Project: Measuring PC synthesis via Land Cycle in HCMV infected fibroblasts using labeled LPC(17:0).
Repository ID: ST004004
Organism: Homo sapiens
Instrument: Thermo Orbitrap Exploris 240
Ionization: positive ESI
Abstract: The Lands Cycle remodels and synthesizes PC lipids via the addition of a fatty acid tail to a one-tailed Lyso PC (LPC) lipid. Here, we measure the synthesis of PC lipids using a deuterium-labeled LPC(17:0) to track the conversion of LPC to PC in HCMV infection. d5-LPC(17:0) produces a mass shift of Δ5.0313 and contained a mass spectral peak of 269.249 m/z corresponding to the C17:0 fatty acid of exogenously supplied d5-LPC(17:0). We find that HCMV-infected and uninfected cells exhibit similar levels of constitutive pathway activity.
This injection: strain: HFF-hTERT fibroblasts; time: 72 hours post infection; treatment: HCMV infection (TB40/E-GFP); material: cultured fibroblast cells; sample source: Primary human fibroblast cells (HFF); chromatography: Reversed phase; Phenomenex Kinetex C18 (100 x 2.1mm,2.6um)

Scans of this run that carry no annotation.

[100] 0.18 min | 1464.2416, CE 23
150.2392/84;151.8751/88;167.3031/87;644.5526/95;832.7083/100

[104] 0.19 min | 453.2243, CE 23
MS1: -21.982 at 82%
86.0503/22;145.9459/22;273.8372/20;275.2298/25;321.3748/23;453.2271/100

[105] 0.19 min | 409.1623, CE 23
206.8997/30;297.2797/31;297.7302/28;409.1626/100

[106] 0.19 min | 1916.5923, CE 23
198.1581/49;202.0888/100;241.1935/67;267.8709/48;295.1222/49;360.8261/50;920.9158/50;1142.6421/51

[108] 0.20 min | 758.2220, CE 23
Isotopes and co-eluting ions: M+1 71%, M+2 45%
149.0454/10;167.0556/6;202.0888/9;221.0847/15;225.0435/14;239.0944/23;281.0512/31;291.9174/5;299.0616/100;299.0817/7;309.3845/6;341.0188/10;355.0699/47;359.0287/40;415.0365/35;429.0878/70;484.1157/6;503.1073/57;758.2208/8

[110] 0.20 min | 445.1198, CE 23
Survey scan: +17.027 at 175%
108.0335/51;119.9569/45;359.0287/100;373.8320/49;429.0889/55

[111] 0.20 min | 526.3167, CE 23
172.1587/80;189.8925/82;292.8130/78;371.2864/82;456.2563/100

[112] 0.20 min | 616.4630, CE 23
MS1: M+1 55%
88.9784/84;119.8767/73;129.1162/71;140.9102/73;286.0415/81;345.0175/100;404.7724/72;417.3708/73;436.7068/73

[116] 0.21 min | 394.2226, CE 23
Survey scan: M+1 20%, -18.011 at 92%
73.8991/81;86.8917/75;203.8732/100;221.8515/73

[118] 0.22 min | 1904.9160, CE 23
151.0992/62;169.0960/53;187.5046/52;202.0889/100;234.8315/58;545.9334/64;745.0391/57;808.1874/61;894.1016/62;1102.6976/61;1218.1406/65;1353.0724/54

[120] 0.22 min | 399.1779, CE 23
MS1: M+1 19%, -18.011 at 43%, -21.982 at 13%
54.5630/3;60.2562/2;63.5683/2;71.5240/2;77.8716/3;91.3814/3;107.4192/3;121.6403/2;225.6369/2;228.1552/3;399.1778/100

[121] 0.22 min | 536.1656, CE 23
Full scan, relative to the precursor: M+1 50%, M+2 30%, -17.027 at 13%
75.0190/15;75.0219/17;97.1025/18;122.9383/16;238.0157/17;281.0511/24;299.0612/100;369.1043/16;415.0368/35;503.1087/26

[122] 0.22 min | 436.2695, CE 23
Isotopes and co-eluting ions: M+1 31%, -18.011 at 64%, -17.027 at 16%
51.0133/83;54.9981/78;75.0833/100;118.9111/88;177.1225/82;203.1252/93;235.0825/80

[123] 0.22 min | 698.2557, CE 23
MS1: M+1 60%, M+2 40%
82.9449/38;197.2256/41;221.0850/61;239.0948/68;295.1034/70;330.2144/45;369.1224/100;416.7001/46;416.7371/48;664.6766/45

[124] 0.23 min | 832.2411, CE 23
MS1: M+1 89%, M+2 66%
95.0142/8;139.0790/9;190.8757/9;221.0846/10;239.0947/15;243.1309/10;281.0524/12;299.0623/24;355.0701/100;415.0369/19;429.0876/13;496.4866/9;634.5292/9;709.9308/12

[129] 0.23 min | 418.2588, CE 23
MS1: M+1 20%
141.0467/88;148.1848/86;173.7841/86;181.2125/100;318.2496/81;350.8931/92

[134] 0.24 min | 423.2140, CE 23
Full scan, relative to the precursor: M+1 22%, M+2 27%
64.0626/7;126.0734/6;294.2420/6;359.1841/8;423.2143/100

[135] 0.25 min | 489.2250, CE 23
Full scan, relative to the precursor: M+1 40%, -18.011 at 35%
51.9789/6;54.0053/7;355.1359/8;400.9810/7;418.9964/8;489.2248/100

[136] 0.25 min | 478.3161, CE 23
58.8880/82;60.0727/69;63.0719/71;67.8925/72;68.9846/82;166.8301/76;230.0677/100;286.0159/78;368.1985/76;415.7248/80;473.2043/72

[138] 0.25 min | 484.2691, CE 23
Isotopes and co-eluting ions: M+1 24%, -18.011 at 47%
58.9839/39;88.0489/45;133.0854/45;189.1213/45;201.9417/53;202.0656/98;264.9226/52;283.0858/52;288.7265/52;413.2179/47;484.2745/100

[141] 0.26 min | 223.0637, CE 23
76.0369/11;96.0371/13;196.8653/12;223.0638/100

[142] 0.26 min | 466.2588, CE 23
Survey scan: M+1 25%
70.5737/20;95.9789/20;143.2206/20;203.0851/100;381.1694/20

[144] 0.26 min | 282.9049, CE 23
91.0010/94;95.9130/96;98.0689/89;115.9396/96;191.1824/99;196.9894/100

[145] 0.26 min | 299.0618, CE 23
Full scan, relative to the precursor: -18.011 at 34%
65.9536/80;84.9658/83;96.0450/79;159.1699/71;182.1973/88;203.9289/94;267.0140/100;299.0616/97

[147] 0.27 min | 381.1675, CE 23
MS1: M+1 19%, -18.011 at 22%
118.0455/7;121.8498/7;134.0081/7;319.9036/7;381.1671/100

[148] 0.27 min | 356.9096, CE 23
72.8749/77;111.9956/100;114.8596/82;130.0050/86;279.7772/83

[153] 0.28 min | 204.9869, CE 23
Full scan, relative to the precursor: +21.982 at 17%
88.9782/22;130.8576/9;134.0402/10;204.9869/100

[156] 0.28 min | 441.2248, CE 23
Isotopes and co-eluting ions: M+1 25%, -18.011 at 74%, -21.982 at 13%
54.0202/6;107.9594/4;131.1392/4;346.6925/4;441.2243/100

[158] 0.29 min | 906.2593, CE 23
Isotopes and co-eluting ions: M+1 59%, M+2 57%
107.9665/82;147.0085/78;151.8135/88;239.0950/78;280.0558/96;429.0887/100;450.2549/82;495.4680/76;514.1393/69;533.4674/75;633.7729/81;760.8233/95;777.7440/76

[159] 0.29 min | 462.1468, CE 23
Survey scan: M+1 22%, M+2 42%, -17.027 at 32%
95.9824/74;99.8687/81;231.9266/81;313.2725/100;429.8124/98;450.9350/76;452.9125/88

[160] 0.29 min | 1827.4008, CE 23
153.4779/90;192.8334/87;252.4224/99;292.1922/94;359.1063/92;405.0532/100;830.0417/98;893.5524/91;1179.8889/97

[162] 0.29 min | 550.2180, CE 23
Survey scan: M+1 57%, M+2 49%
65.9858/93;108.1061/81;159.0943/90;446.1158/100;525.2696/88

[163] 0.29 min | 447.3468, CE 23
104.1383/98;106.9205/86;128.9965/92;149.9297/88;187.0755/84;212.1588/86;429.1427/100

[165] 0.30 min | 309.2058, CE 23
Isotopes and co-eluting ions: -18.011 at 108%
56.0520/100;97.9853/96;133.1685/96;179.8741/100

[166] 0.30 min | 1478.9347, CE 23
202.0888/100;316.2956/62;551.5226/75;1183.8248/69;1271.9995/72;1469.9083/68

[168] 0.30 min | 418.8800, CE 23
154.1092/63;175.0505/60;176.9269/69;185.2213/57;233.2345/60;350.8916/100

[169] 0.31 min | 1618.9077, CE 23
156.8376/65;181.8986/57;192.4136/55;199.1554/56;202.0888/100;206.8584/51;378.8954/53;764.9546/55;818.3924/63;881.6445/64;1018.0668/59;1382.3779/57

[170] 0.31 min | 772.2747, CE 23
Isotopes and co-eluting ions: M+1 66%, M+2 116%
80.9480/97;88.9781/96;107.9667/96;209.7876/90;309.2855/94;487.8348/94;715.5453/100

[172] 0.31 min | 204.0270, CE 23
59.1685/12;61.2935/11;119.7001/12;135.4693/12;204.0272/100

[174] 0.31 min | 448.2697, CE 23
97.0210/40;182.8625/51;202.0657/100;208.8786/43;214.1060/43;237.1457/43;247.3101/51;324.9928/43;441.7235/40

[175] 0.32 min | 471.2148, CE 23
87.0197/19;122.1468/18;202.0657/40;471.2158/100

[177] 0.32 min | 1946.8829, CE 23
210.7639/86;237.8743/84;237.9142/82;521.4274/97;778.3004/94;782.0539/88;794.5581/100;1205.6263/91

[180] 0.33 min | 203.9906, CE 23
88.9780/22;164.1180/15;165.1655/15;188.2422/15;203.9908/100

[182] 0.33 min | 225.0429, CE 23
193.8958/23;218.1286/22;225.0427/100

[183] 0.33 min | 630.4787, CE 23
133.0860/100;371.3123/85;384.0221/73;555.4877/72

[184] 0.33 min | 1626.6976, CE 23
153.7603/82;175.3062/90;311.2447/100;326.3752/86;430.8647/89;443.5085/95;591.8353/86;626.2177/98;658.7367/99;1100.6224/94

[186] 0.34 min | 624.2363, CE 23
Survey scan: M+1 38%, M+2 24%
72.9630/49;237.0181/44;258.2127/45;295.1034/100;313.9016/47;399.2460/41;403.8395/60;442.8365/49

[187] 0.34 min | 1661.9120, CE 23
156.7602/75;167.1937/80;192.6648/81;222.1608/86;286.9858/86;309.2498/78;338.0490/81;354.3390/80;383.0437/88;427.1936/84;563.7560/84;800.2990/88;984.5558/92;1170.5757/94;1362.5004/100;1553.9788/97

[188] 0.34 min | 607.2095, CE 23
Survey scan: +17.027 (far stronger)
69.5578/93;69.8425/85;84.9916/93;139.2952/98;208.5255/86;268.4648/95;300.2219/100;319.8444/96

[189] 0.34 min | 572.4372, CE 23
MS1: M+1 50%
65.0063/97;74.0157/87;82.9445/92;95.8962/93;124.8977/96;142.1696/87;149.1505/100;183.2146/88;225.0847/95;340.0465/97;358.2227/96;429.0495/98;561.2407/91;561.2959/93

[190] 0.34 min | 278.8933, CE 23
52.9796/45;124.8420/53;202.0656/100;213.1913/57;242.2278/49;244.9308/52

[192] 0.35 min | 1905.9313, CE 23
194.7282/81;372.8054/82;425.9369/82;1087.0286/100;1416.8544/89;1448.7036/90

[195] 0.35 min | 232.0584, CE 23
59.3851/27;59.6999/27;60.5735/26;84.7775/23;125.3506/24;203.9445/29;224.6328/27;232.0580/100

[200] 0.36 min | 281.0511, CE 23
105.0256/40;122.0966/38;172.0284/37;207.0961/41;243.2617/41;281.0517/100

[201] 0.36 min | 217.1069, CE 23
65.0213/26;155.0706/61;217.1071/100

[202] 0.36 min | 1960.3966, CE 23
202.0889/100;217.1119/52;1577.7925/57

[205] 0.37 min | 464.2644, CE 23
57.8934/49;175.9336/53;202.0889/100;406.2773/56;406.3119/47

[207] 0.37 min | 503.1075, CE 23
84.1124/28;149.0451/40;175.8305/23;232.7561/23;281.0515/41;299.0617/100;415.0338/37

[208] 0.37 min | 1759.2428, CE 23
210.1660/100;214.6524/91;269.7245/87;299.8999/83;781.1598/93;1141.1412/97

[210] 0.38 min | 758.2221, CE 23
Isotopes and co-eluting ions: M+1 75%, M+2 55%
85.9446/5;111.9836/4;149.0447/6;167.0557/11;221.0850/14;225.0434/12;239.0952/21;281.0513/33;295.1039/9;299.0617/100;341.0174/8;355.0699/44;359.0279/42;373.0828/5;415.0366/33;429.0887/61;503.1082/58;518.9877/5;551.8695/5;580.6821/4;628.7939/5;638.0847/4

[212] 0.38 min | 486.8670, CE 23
71.2253/71;81.6766/83;82.3900/75;83.4408/100;84.5344/73;86.8440/79;135.3489/75;154.9785/89;271.3426/73;278.7297/75

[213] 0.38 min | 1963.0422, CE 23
160.3914/78;201.5076/66;202.0887/100;208.1921/68;238.3872/70;280.9925/73;384.3028/78;473.2174/77;526.2916/77;769.5024/80;792.1436/74;1363.6826/71

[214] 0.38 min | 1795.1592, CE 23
150.5465/70;181.3654/70;202.0888/100;215.8619/73;603.2999/72;665.2319/61;903.9348/74
